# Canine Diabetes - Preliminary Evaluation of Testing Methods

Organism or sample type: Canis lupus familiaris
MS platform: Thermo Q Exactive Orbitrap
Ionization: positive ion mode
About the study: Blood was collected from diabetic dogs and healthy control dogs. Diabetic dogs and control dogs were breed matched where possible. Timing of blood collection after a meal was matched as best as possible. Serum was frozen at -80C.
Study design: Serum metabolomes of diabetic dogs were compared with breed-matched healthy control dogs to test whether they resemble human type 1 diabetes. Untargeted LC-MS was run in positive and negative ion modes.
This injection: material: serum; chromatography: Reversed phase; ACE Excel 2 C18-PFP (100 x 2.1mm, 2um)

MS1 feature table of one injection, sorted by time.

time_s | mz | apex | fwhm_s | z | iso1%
724 | 476.8418 | 2.4e5 | 10 | - | -
725 | 89.5066 | 8.8e5 | 2 | - | -
725 | 185.1532 | 2.9e5 | 4 | 1 | 12
725 | 718.5300 | 2.7e5 | 9 | - | -
725 | 463.3419 | 5.8e5 | 10 | 2 | 49
725 | 454.8288 | 2.4e5 | 8 | - | -
726 | 580.4156 | 3.9e5 | 8 | 2 | 69
726 | 230.2473 | 5.8e5 | 2 | 1 | 20
726 | 102.0064 | 1.9e5 | 17 | - | -
726 | 277.1792 | 7.7e5 | 3 | 1 | 20
726 | 262.1431 | 3.1e5 | 2 | 1 | 17
727 | 89.5066 | 1.0e6 | 4 | - | -
727 | 89.0081 | 3.3e5 | 4 | - | -
727 | 465.8197 | 2.0e5 | 8 | 2 | 49
728 | 89.0081 | 3.1e5 | 1 | - | -
729 | 558.9038 | 2.9e5 | 10 | 2 | 35
730 | 441.8305 | 2.6e5 | 10 | - | -
730 | 89.5066 | 1.2e6 | 1 | - | -
730 | 216.0957 | 2.7e5 | 2 | 2 | 24
730 | 674.5040 | 2.4e5 | 10 | - | -
731 | 171.1376 | 5.7e5 | 3 | 1 | 12
731 | 558.4022 | 4.3e5 | 11 | - | -
731 | 209.1531 | 2.5e5 | 3 | 1 | 19
731 | 114.0912 | 2.8e5 | 3 | - | -
731 | 432.8155 | 2.3e5 | 9 | 2 | 47
731 | 549.8888 | 1.8e5 | 10 | - | -
731 | 186.2212 | 2.9e5 | 2 | 1 | 13
732 | 89.5066 | 9.3e5 | 2 | - | -
732 | 441.3287 | 5.1e5 | 9 | - | -
732 | 89.0081 | 3.3e5 | 4 | - | -
732 | 536.8907 | 2.8e5 | 11 | 2 | 42
732 | 653.4624 | 2.2e5 | 9 | - | -
733 | 631.4450 | 2.4e5 | 10 | - | -
733 | 653.9637 | 1.7e5 | 9 | - | -
733 | 536.3894 | 4.7e5 | 10 | - | -
734 | 89.5066 | 9.9e5 | 2 | - | -
734 | 89.0081 | 3.2e5 | 2 | - | -
734 | 419.8171 | 2.0e5 | 10 | - | -
734 | 527.8757 | 1.8e5 | 11 | 2 | 66
734 | 89.0081 | 2.8e5 | 1 | - | -
734 | 484.3834 | 1.8e5 | 6 | - | -
735 | 631.9507 | 2.2e5 | 9 | 2 | 47
735 | 419.3155 | 3.4e5 | 10 | - | -
735 | 89.5066 | 9.9e5 | 1 | - | -
735 | 410.8021 | 2.0e5 | 8 | - | -
736 | 505.8627 | 2.3e5 | 9 | - | -
736 | 376.2011 | 1.7e5 | 4 | 1 | 25
736 | 514.8777 | 3.4e5 | 10 | - | -
736 | 820.5980 | 1.7e5 | 9 | - | -
736 | 89.5066 | 1.0e6 | 3 | - | -
737 | 630.4774 | 2.5e5 | 9 | - | -
738 | 514.3761 | 5.6e5 | 10 | - | -
738 | 609.4361 | 3.3e5 | 9 | 2 | 68
738 | 540.4095 | 2.6e5 | 5 | - | -
738 | 89.0081 | 3.6e5 | 4 | - | -
739 | 89.0081 | 3.3e5 | 1 | - | -
740 | 89.5066 | 1.0e6 | 1 | - | -
740 | 483.8496 | 2.3e5 | 10 | - | -
740 | 183.1740 | 1.9e5 | 9 | - | -
740 | 199.1688 | 1.7e5 | 6 | - | -
741 | 129.1272 | 7.5e5 | 2 | 1 | 8
741 | 111.1165 | 2.0e5 | 2 | - | -
741 | 89.0081 | 3.4e5 | 1 | - | -
741 | 492.3631 | 5.3e5 | 9 | 1 | 18
741 | 329.0041 | 2.3e5 | 3 | - | -
741 | 776.5719 | 1.9e5 | 10 | - | -
741 | 587.4215 | 3.4e5 | 10 | 2 | 70
741 | 327.0071 | 2.5e5 | 3 | - | -
742 | 89.0081 | 3.3e5 | 2 | - | -
742 | 492.8644 | 2.8e5 | 9 | 1 | 13
743 | 89.5066 | 1.0e6 | 1 | - | -
743 | 718.4509 | 8.2e5 | 3 | 1 | 47
743 | 128.1067 | 2.4e5 | 3 | - | -
744 | 149.0230 | 1.8e5 | 3 | - | -
744 | 177.0542 | 7.2e5 | 2 | 1 | 12
744 | 223.0958 | 6.4e5 | 2 | 1 | 14
744 | 354.2839 | 9.4e5 | 2 | 1 | 19
745 | 461.8362 | 2.0e5 | 9 | - | -
745 | 565.4098 | 4.3e5 | 10 | - | -
745 | 470.8514 | 2.7e5 | 9 | 2 | 41
745 | 380.2548 | 2.3e5 | 2 | 1 | 21
745 | 586.4512 | 2.0e5 | 8 | - | -
745 | 556.8965 | 1.7e5 | 10 | 1 | 24
745 | 89.0081 | 3.9e5 | 5 | - | -
746 | 89.5066 | 1.1e6 | 2 | - | -
746 | 84.0637 | 3.4e5 | 15 | - | -
746 | 470.3497 | 5.3e5 | 10 | - | -
746 | 191.1425 | 5.0e5 | 2 | - | -
747 | 565.9115 | 2.5e5 | 10 | 2 | 43
747 | 472.8274 | 1.7e5 | 10 | 2 | 53
747 | 70.0124 | 3.1e5 | 31 | - | -
747 | 660.4701 | 2.1e5 | 9 | 2 | 76
747 | 732.5454 | 2.0e5 | 9 | - | -
747 | 544.3373 | 1.9e5 | 8 | - | -
749 | 89.5066 | 1.2e6 | 3 | - | -
749 | 500.2761 | 2.9e5 | 2 | 1 | 31
749 | 543.8984 | 2.7e5 | 9 | 1 | 13
749 | 278.2082 | 3.0e5 | 14 | - | -
749 | 89.0081 | 3.7e5 | 2 | - | -
750 | 543.3963 | 4.0e5 | 11 | - | -
750 | 82.0221 | 3.0e5 | 30 | - | -
750 | 534.8835 | 1.8e5 | 10 | - | -
750 | 518.3233 | 2.4e5 | 2 | 1 | 27
750 | 638.4574 | 2.5e5 | 10 | 1 | 31
750 | 439.8231 | 1.9e5 | 10 | 2 | 51
751 | 89.0081 | 3.9e5 | 2 | - | -
751 | 422.3194 | 4.4e5 | 3 | 1 | 14
751 | 228.1196 | 7.3e5 | 2 | 2 | 24
751 | 84.0637 | 4.7e5 | 7 | - | -
751 | 448.3365 | 4.4e5 | 9 | 2 | 57
751 | 257.6190 | 3.4e5 | 2 | 2 | 24
751 | 773.4921 | 2.9e5 | 2 | 1 | 45
751 | 638.9587 | 1.9e5 | 7 | - | -
752 | 407.3006 | 1.3e6 | 2 | 1 | 23
752 | 768.5369 | 3.9e5 | 2 | 1 | 46
752 | 419.2998 | 1.9e5 | 2 | 1 | 28
752 | 120.0253 | 1.9e5 | 3 | - | -
753 | 104.1068 | 2.5e5 | 3 | - | -
753 | 89.5066 | 1.1e6 | 2 | - | -
753 | 290.6382 | 3.9e5 | 2 | 2 | 34
753 | 299.6248 | 1.8e5 | 2 | 2 | 45
753 | 256.2263 | 3.6e5 | 15 | 1 | 19
753 | 616.9453 | 1.9e5 | 9 | 2 | 45
753 | 468.3075 | 3.3e5 | 2 | 1 | 34
753 | 521.8853 | 2.2e5 | 11 | - | -
754 | 199.1688 | 8.0e5 | 3 | 1 | 13
754 | 209.1531 | 7.1e5 | 2 | 1 | 14
754 | 111.1164 | 5.0e5 | 2 | 1 | 10
754 | 217.1793 | 2.4e5 | 3 | - | -
754 | 512.8705 | 1.8e5 | 10 | 2 | 54
754 | 544.3645 | 2.6e5 | 2 | 1 | 49
754 | 616.4437 | 2.4e5 | 10 | - | -
755 | 476.2762 | 1.7e5 | 2 | 1 | 24
755 | 521.3833 | 4.2e5 | 11 | - | -
756 | 179.1062 | 1.1e6 | 3 | 1 | 12
756 | 89.0081 | 3.9e5 | 5 | - | -
756 | 89.5066 | 1.2e6 | 2 | - | -
756 | 500.2761 | 4.6e5 | 2 | 1 | 30
756 | 502.2916 | 3.3e5 | 3 | 1 | 30
757 | 211.1322 | 8.4e5 | 2 | 1 | 15
758 | 225.1114 | 1.7e5 | 2 | - | -
758 | 84.0637 | 3.9e5 | 10 | - | -
758 | 594.4311 | 2.5e5 | 10 | 1 | 30
759 | 89.0081 | 4.2e5 | 4 | - | -
759 | 426.3231 | 2.3e5 | 9 | 1 | 16
759 | 518.3231 | 1.2e6 | 2 | 1 | 32
759 | 278.6383 | 2.5e5 | 2 | 2 | 37
759 | 594.9323 | 1.9e5 | 9 | - | -
759 | 91.0084 | 1.8e5 | 39 | - | -
760 | 268.2263 | 2.6e5 | 2 | 1 | 20
760 | 290.6382 | 7.3e5 | 2 | 2 | 32
760 | 290.2082 | 3.1e5 | 2 | 1 | 18
760 | 564.3048 | 2.4e5 | 2 | 1 | 27
760 | 298.6245 | 1.9e5 | 2 | 2 | 41
760 | 104.1068 | 6.0e5 | 3 | 1 | 7
760 | 299.6245 | 4.7e5 | 2 | 2 | 29
760 | 490.8571 | 1.7e5 | 9 | 1 | 19
761 | 499.3707 | 3.5e5 | 10 | 2 | 65
761 | 89.5066 | 1.2e6 | 2 | - | -
761 | 180.1014 | 2.0e5 | 2 | - | -
762 | 219.1948 | 1.8e5 | 2 | - | -
762 | 89.5066 | 1.3e6 | 1 | - | -
762 | 89.0081 | 4.7e5 | 1 | - | -
763 | 89.0081 | 4.3e5 | 3 | - | -
763 | 92.5031 | 1.8e5 | 3 | - | -
764 | 544.3385 | 8.5e5 | 4 | 1 | 35
764 | 572.4172 | 2.8e5 | 11 | 1 | 26
765 | 502.2918 | 4.2e5 | 2 | 1 | 31
765 | 89.5066 | 1.1e6 | 1 | - | -
765 | 208.0983 | 8.1e5 | 2 | 2 | 24
766 | 520.3387 | 4.2e5 | 4 | 1 | 29
766 | 437.1924 | 3.4e5 | 3 | 1 | 23
766 | 197.1531 | 1.8e5 | 6 | - | -
766 | 281.2467 | 2.0e5 | 2 | - | -
767 | 299.2571 | 2.4e5 | 2 | 1 | 21
767 | 477.3574 | 3.1e5 | 10 | 2 | 51
767 | 550.4050 | 2.7e5 | 10 | - | -
767 | 494.3231 | 8.7e5 | 3 | 1 | 27
767 | 89.5066 | 1.2e6 | 2 | - | -
767 | 89.0081 | 4.5e5 | 2 | - | -
769 | 89.0081 | 4.5e5 | 2 | - | -
770 | 89.5066 | 1.2e6 | 3 | - | -
770 | 91.0084 | 2.0e5 | 13 | - | -
770 | 111.0511 | 1.9e5 | 47 | - | -
771 | 455.3444 | 1.9e5 | 10 | 2 | 53
772 | 478.2918 | 5.2e5 | 2 | 1 | 26
772 | 528.3897 | 2.1e5 | 8 | 1 | 18
772 | 623.4515 | 1.8e5 | 6 | - | -
773 | 89.5066 | 1.3e6 | 4 | - | -
773 | 251.1633 | 2.0e5 | 2 | 1 | 18
773 | 299.2183 | 2.0e5 | 2 | 1 | 18
773 | 277.2365 | 1.7e5 | 2 | 1 | 20
773 | 92.5031 | 1.7e5 | 6 | - | -
774 | 294.2629 | 1.9e5 | 3 | 1 | 23
774 | 199.1688 | 1.7e5 | 11 | - | -
774 | 99.0138 | 1.7e5 | 50 | - | -
774 | 502.2917 | 9.0e5 | 2 | 1 | 31
775 | 89.0081 | 4.9e5 | 7 | - | -
775 | 526.2918 | 6.2e5 | 2 | 1 | 34
777 | 89.5066 | 1.2e6 | 3 | - | -
